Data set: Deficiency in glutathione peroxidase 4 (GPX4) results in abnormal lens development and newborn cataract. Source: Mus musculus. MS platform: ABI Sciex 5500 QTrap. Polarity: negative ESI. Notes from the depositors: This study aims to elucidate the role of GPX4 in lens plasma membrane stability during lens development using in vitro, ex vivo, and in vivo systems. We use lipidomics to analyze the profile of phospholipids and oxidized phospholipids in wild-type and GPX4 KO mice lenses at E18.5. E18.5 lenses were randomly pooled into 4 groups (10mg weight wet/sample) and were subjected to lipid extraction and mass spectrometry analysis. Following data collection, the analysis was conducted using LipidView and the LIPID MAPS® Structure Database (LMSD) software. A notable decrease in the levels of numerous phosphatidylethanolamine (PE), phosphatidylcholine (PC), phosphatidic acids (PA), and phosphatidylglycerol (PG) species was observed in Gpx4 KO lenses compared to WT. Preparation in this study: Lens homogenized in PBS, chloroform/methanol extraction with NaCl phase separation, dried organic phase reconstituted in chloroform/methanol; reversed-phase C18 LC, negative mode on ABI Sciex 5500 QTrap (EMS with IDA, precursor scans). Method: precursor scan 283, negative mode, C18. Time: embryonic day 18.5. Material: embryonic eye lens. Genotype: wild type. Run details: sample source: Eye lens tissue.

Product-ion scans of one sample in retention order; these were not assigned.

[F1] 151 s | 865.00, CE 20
strong (>30%): 844.7708 720.9167 692.8700 680.8953 600.9000 591.0812 580.8636 517.0000 501.0300 491.0118 480.9105 452.9906 450.9000 448.9433 444.9055 356.9905 324.9882 300.9909

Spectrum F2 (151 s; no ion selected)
strong (>30%): 525.5714 404.8571

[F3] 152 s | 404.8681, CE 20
strong (>30%): 384.9367 364.9389 344.9450 325.0000 301.0187 280.9970 260.9641 254.9560 240.9909
medium (5-30%): 341.0409 320.9583 318.8429 317.2750 305.0125 284.9542 186.0926 172.0652 129.1618

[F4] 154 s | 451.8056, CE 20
strong (>30%): 431.9490 415.9178 411.9463 391.9000 383.8000 372.0122 367.9600 347.9886 343.9500 332.0527 327.9573 307.9784 304.0083 227.1949 135.1300
medium (5-30%): 433.8382 253.1500 147.0250

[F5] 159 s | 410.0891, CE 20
strong (>30%): 130.9974
medium (5-30%): 391.7050 389.9360 374.1454 369.9600 349.9950 322.0114 305.9531 237.0708 219.0000 200.1155 195.0226 173.0902 152.9972 151.0387 141.0654 135.0091 132.9941

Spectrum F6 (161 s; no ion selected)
strong (>30%): 525.0000 426.2500
medium (5-30%): 503.7143

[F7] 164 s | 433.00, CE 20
strong (>30%): 392.9210 309.0158 214.1448 172.1233
medium (5-30%): 414.9000 412.9300 374.8969 372.9093 353.0107 346.8950 345.0194 332.9700 328.9883 317.0300 313.0000 306.9384 300.9929 288.9738

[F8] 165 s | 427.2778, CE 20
strong (>30%): 406.9730 386.9660 366.9992 346.9895 305.0800
medium (5-30%): 391.0000 378.9071 360.9300 358.9167 343.0042 339.1786 327.0869 321.0000 307.1447 303.0273 282.9882 213.0544 135.1167

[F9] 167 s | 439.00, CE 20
strong (>30%): 418.8970 398.9598 378.9431 359.0029 334.9583 314.9868 265.1147
medium (5-30%): 399.3750 374.8446 354.9000 352.8220 339.0283 316.9824 312.9562 294.9618 292.9184 272.9857 266.1722

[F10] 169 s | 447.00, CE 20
strong (>30%): 426.9048 406.9109 386.9096 366.9589 346.9683 342.9484 340.9955 338.9682 322.9913 318.9824 314.9055 302.9547
medium (5-30%): 383.0587 360.9708 354.8389 327.0381 320.9451 299.0515

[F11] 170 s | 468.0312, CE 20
strong (>30%): 407.9030 399.7382 363.8905 343.9944 339.9342 299.9941 298.0000 230.9882 163.0167
medium (5-30%): 447.9357 427.8286 381.8840 360.0375 353.8300 327.9700 311.9000 284.0000 267.0591

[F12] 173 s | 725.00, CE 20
strong (>30%): 704.9434 664.8167 616.9437 604.8722 580.8933 560.9000 557.0375 534.8591 520.8500 500.9312 460.9708 430.8947 418.9400 407.1700 388.9539 366.9638 315.1562 300.9523

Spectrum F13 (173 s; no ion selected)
strong (>30%): 404.2500

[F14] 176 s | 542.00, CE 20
strong (>30%): 482.0227 461.9000 441.9708 437.9389 422.0750 417.9245 357.9775 298.0250 244.9789 242.9915
medium (5-30%): 521.9572 473.7500 350.0500 333.9767 327.9200 322.1214 317.9500 172.1000

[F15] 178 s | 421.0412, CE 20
strong (>30%): 400.9404 380.9385 360.9727 352.8773 340.9421 321.0056 316.9843
medium (5-30%): 402.9950 356.9458 336.9398 312.9933 300.9889 297.0647 256.9371 249.0387 209.0920 188.9125 181.0600

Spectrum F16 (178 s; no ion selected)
strong (>30%): 503.0000 411.1429

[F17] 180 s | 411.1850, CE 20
strong (>30%): 390.9619 370.9221 350.9509 330.9694 327.0067 307.0182
medium (5-30%): 392.9200 346.9750 342.9597 323.0340 315.0300 311.0035 309.0450 304.9930 267.0339 238.9955 236.9875 183.1500

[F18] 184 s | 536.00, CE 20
strong (>30%): 517.9111 515.9044 455.8870 450.0091 435.9135 431.9306 415.8500 399.7500 391.9609 375.8870 362.9471 346.1063 334.9952 331.9875 326.0438 319.9973 312.0938 251.2172

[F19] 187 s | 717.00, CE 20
strong (>30%): 698.9205 696.8602 676.9196 656.9000 636.8043 588.9156 552.9125 532.8975 512.9326 504.9562 494.9533 492.8889 466.9225 448.8826 426.9500 384.9451 382.9350 351.0344

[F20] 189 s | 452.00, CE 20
strong (>30%): 431.9073 415.7437 411.9526 391.9089 371.9520 367.2042 364.0032 352.8478 331.9917 328.0602 323.9526 307.9739 227.2414 172.1572
medium (5-30%): 351.9904 345.9525 279.0667 153.0000

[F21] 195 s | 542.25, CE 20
strong (>30%): 501.9387 496.6914 481.9469 421.9054 389.9923 367.9773 351.9929 351.0040 332.8833 330.9000 329.1125 327.1091 321.1500 308.9562 284.9575 264.9595 244.9800 242.9400

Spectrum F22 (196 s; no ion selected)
strong (>30%): 444.4286 407.8182

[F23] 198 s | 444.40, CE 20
strong (>30%): 424.9560 404.9016 384.9013 364.9742 356.9815 354.8265 352.8384 346.8098 341.0097 320.9971 300.9441 187.0103
medium (5-30%): 363.8923 344.9792 334.9500 318.9460 317.0100 305.0000

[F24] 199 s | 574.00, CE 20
strong (>30%): 553.9130 513.9125 453.8824 447.8500 445.8871 413.9786 402.0333 390.1214 369.9587 336.9591 325.9500 317.0375 316.0208 313.0077 297.0167 283.0063 276.9934 243.0500

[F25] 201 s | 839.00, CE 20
strong (>30%): 818.8947 798.9380 718.9500 694.9591 674.8353 655.0700 634.8106 589.0308 534.9389 514.9385 492.9250 470.9500 439.2500 404.8500 374.8500 362.9818 317.0969 302.9500

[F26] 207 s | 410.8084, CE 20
strong (>30%): 390.9412 370.9518 350.9612 342.9250 330.9861 310.9861 306.9985 131.0540
medium (5-30%): 392.9045 345.0533 322.9965 308.9643 299.0357 287.0098 266.9985 231.0000 192.9583 187.0364

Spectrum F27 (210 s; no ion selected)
strong (>30%): 505.0000

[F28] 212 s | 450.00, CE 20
strong (>30%): 413.6975 297.9973 253.1707 193.0006
medium (5-30%): 429.8618 389.9409 369.9273 366.0625 363.8286 341.9239 328.0441 318.0214 277.0000 265.9867 246.0214 222.0500 213.0115 172.0500

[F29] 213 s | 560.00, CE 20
strong (>30%): 541.9059 540.0189 455.8800 445.6577 435.9531 415.9438 399.9000 375.9114 356.0750 351.8937 323.1400 322.2114 317.9333 307.9930 303.0615 283.0000 242.9973 172.0700

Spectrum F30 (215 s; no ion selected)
strong (>30%): 434.6000

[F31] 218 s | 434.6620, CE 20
strong (>30%): 414.8948 394.8982 374.9949 349.1000 334.9714 330.9968 311.0027 307.0406
medium (5-30%): 390.9559 368.8947 345.9000 328.9595 314.9439 308.9379 287.0700 267.0111 220.9531 215.0875

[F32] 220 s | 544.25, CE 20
strong (>30%): 523.8623 448.7367 434.7708 412.7750 384.7500 379.9978 372.9323 370.9067 346.9150 339.9864 322.9105 314.9393 286.8937 267.0971
medium (5-30%): 439.9611 380.8654 374.7875 330.0600

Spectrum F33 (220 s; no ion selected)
strong (>30%): 406.5000

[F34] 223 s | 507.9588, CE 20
strong (>30%): 487.9382 467.9333 447.8750 443.7000 430.0286 427.9333 407.9880 384.0000 371.9000 363.9556 354.1500 335.9200 335.0000 323.9708 321.9688 320.0368 315.9000 230.9935

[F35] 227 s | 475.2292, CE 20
strong (>30%): 456.9179 454.9130 434.9140 414.9016 394.9311 374.9413 370.9646 367.0187 354.9585 350.9833 331.0233 328.9649 326.9572 310.9661 307.0231 303.0082 214.1864
medium (5-30%): 368.9489

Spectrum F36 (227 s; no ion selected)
strong (>30%): 540.0000

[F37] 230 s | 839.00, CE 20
strong (>30%): 778.8132 714.9059 694.9116 674.8425 659.0353 654.9643 634.8375 616.8214 612.8917 594.9286 574.9316 506.0125 491.0000 454.9821 435.0150 380.9409 352.9438 332.9875

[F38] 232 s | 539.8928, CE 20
strong (>30%): 499.8859 479.8532 459.9000 435.8821 431.9625 425.8778 419.8786 397.9875 395.9583 355.0438 325.2235 320.0222 317.1500 298.9188 298.0063 255.2424 254.1500 253.2431

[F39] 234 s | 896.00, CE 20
strong (>30%): 815.8200 663.8250 589.8900 551.9000 541.9900 452.9100 386.9682 340.9500
medium (5-30%): 393.4250

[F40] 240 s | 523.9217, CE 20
strong (>30%): 483.8974 463.8810 403.9265 399.8960 379.9195 340.0119 331.9737 327.2385 283.2000 246.9611 224.9885 204.9792
medium (5-30%): 503.8714 448.8543 443.9171 397.9167 393.9750 266.9250

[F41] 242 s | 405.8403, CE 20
strong (>30%): 385.9007 365.9512 345.9658 325.9638 319.9875 232.9924 187.1304 186.1082 173.1261 129.0205
medium (5-30%): 360.0441 322.0179 318.0286 305.9796 303.9786 281.9423 233.2909 172.0949

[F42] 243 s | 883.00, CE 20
strong (>30%): 842.8269 738.9174 676.9154 658.9000 638.9167 606.9500 598.9395 590.9250 586.9143 576.9591 568.8970 510.8838 506.9091 498.9167 496.8778 436.9091 431.0200 330.9500

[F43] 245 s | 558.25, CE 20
strong (>30%): 537.9750 517.9085 512.7159 511.9625 497.9548 473.8222 473.2293 457.8614 417.9307 411.8643 393.9731 373.9976 353.9294 280.9600
medium (5-30%): 477.9000 469.9577 398.0283 390.0000

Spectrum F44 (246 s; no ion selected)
strong (>30%): 448.7895

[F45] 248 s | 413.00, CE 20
strong (>30%): 392.9358 372.9267 352.9954 332.9810 312.9385 307.0160
medium (5-30%): 394.8788 384.9580 344.9864 317.1841 308.9914 305.0167 288.9500 284.9371 269.0058 265.0068 249.0000 195.0800

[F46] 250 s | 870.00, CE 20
strong (>30%): 809.9250 769.8895 749.8000 703.7750 669.8525 667.8846 661.8318 597.8500 559.9000 551.1000 526.8460 474.2100 473.1568 444.8375 363.9800 346.0000 332.0214 321.8389

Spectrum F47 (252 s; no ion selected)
strong (>30%): 524.6667 498.9460 410.4286
medium (5-30%): 480.7143

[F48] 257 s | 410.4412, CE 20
strong (>30%): 390.9643 370.9742 350.9757 330.9528 304.9488 131.0086
medium (5-30%): 344.9837 342.9919 326.9810 325.2396 325.0156 322.9609 311.0417 306.9696 302.9357 255.1654 194.9614 152.9808

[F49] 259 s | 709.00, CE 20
strong (>30%): 688.8481 668.9333 648.8804 628.8845 608.8956 588.8484 568.9028 548.8885 544.8904 522.8666 504.8961 484.9595 464.9375 440.8896 436.9292 428.9600 424.9260 420.9950

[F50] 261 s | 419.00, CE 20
strong (>30%): 398.9377 378.9198 358.9699 338.9869 318.9936 314.9584 200.1353 172.1233
medium (5-30%): 373.1241 354.9418 350.9638 334.9588 333.0233 331.0395 316.8690 311.0572 295.0069 275.0097

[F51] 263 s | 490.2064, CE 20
strong (>30%): 469.9482 449.9250 429.9231 403.9605 402.0923 383.9500 374.0000 369.9478 366.0500 352.0438 324.0037 311.0500 302.0800 276.9357 187.0050
medium (5-30%): 409.9682 328.0500 325.9273

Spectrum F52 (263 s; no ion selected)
strong (>30%): 519.0000 456.1538

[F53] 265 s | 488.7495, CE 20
strong (>30%): 468.9103 448.9107 408.8965 283.0934
medium (5-30%): 470.9111 428.8889 402.9386 391.2062 388.9500 384.9259 369.0348 362.9208 344.9962 341.0656 334.9400 324.9800 316.9667 304.9773

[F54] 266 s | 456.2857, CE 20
strong (>30%): 436.9360 435.9800 415.9377 396.8500 395.9475 375.9327 368.9000 356.0329 336.0364 331.9965 331.0441 312.0154 282.2326 178.9964
medium (5-30%): 437.8125 388.3325 329.9542 156.9941

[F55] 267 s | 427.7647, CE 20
strong (>30%): 407.8932 387.9119 367.9340 347.9431 345.8500 343.8923 301.9750 186.9643 170.9861 169.0208 153.0936
medium (5-30%): 399.9950 382.2150 324.0154 317.9800 300.9875 215.1000 195.0500

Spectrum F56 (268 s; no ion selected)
strong (>30%): 489.2373
medium (5-30%): 640.0000 480.1176 406.0000

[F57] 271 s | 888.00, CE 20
strong (>30%): 827.7891 767.8049 747.8786 701.8834 687.9143 683.9448 681.8547 664.9200 637.8864 623.9154 606.1091 541.8417 527.9000 464.9688 456.9419 455.8857 430.9750 326.2500

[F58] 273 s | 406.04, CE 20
strong (>30%): 360.1830
medium (5-30%): 388.1125 385.9711 365.9511 359.1567 358.0875 346.0050 325.9706 321.8909 321.0318 317.9767 301.9250 261.9531 242.0000 233.0043 187.0818 173.0294 172.0885

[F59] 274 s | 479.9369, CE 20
strong (>30%): 255.2236
medium (5-30%): 439.8966 420.0941 399.9919 379.9786 343.9750 282.2100 281.2046
weak (<5%): 459.9558 419.8794 391.9143 353.9633 351.9125 336.0187 283.3059 242.9893 224.0100

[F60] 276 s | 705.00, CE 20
strong (>30%): 684.9720 664.8559 644.9567 585.0098 564.9430 552.9000 540.9200 536.8654 524.8591 520.9423 518.8405 516.8892 480.9000 452.9091 424.9567 412.9423 379.9237 378.9460
